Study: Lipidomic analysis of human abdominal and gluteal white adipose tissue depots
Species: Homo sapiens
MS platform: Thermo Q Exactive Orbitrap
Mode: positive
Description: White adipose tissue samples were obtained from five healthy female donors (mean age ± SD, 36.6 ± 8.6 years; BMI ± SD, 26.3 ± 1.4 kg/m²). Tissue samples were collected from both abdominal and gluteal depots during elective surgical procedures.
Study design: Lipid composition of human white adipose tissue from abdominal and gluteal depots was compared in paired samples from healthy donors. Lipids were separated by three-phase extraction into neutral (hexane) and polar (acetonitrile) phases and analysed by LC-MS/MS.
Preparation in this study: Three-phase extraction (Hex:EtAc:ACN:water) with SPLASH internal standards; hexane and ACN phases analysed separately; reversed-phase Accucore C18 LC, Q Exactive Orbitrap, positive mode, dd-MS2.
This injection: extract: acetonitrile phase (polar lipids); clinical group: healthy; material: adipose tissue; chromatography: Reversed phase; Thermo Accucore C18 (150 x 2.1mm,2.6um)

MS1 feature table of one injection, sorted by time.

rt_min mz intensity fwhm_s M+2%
2.37 298.2747 1.0e5 24 -
2.37 558.9052 5.9e4 43 -
2.41 764.5169 3.8e5 11 -
2.41 258.2433 3.7e5 11 -
2.41 776.5746 2.7e5 11 -
2.41 372.3482 1.5e5 13 -
2.41 410.3485 1.2e5 21 -
2.41 536.3908 9.7e4 54 -
2.41 325.2741 8.2e4 61 -
2.46 732.5484 4.6e5 13 -
2.46 332.2801 1.3e5 13 -
2.46 254.1393 3.2e4 30 -
2.50 281.2957 5.4e5 11 -
2.50 720.4908 3.5e5 11 -
2.50 548.3351 3.1e5 11 -
2.50 282.2797 3.0e5 11 -
2.50 776.4700 7.9e4 16 -
2.50 542.3228 6.7e4 19 -
2.50 323.2220 5.6e4 11 -
2.54 380.3379 3.4e5 16 -
2.54 324.2903 2.5e5 11 -
2.54 676.4645 2.0e5 11 -
2.54 486.3798 1.3e5 13 -
2.54 346.2724 1.2e5 16 -
2.54 558.4024 1.0e5 113 -
2.54 492.8855 9.4e4 123 -
2.54 293.2481 8.9e4 24 -
2.54 378.2758 7.4e4 11 -
2.54 498.8426 4.9e4 121 -
2.54 602.9315 4.7e4 40 -
2.54 420.8248 4.2e4 46 -
2.54 414.3586 3.9e4 19 -
2.59 397.2959 3.2e5 11 -
2.59 412.3794 2.3e5 11 -
2.59 442.3534 2.0e5 11 -
2.59 339.2899 1.1e5 40 -
2.59 750.4539 7.2e4 16 -
2.59 368.3164 5.6e4 13 -
2.59 491.7972 4.6e4 24 -
2.59 271.1545 4.5e4 21 -
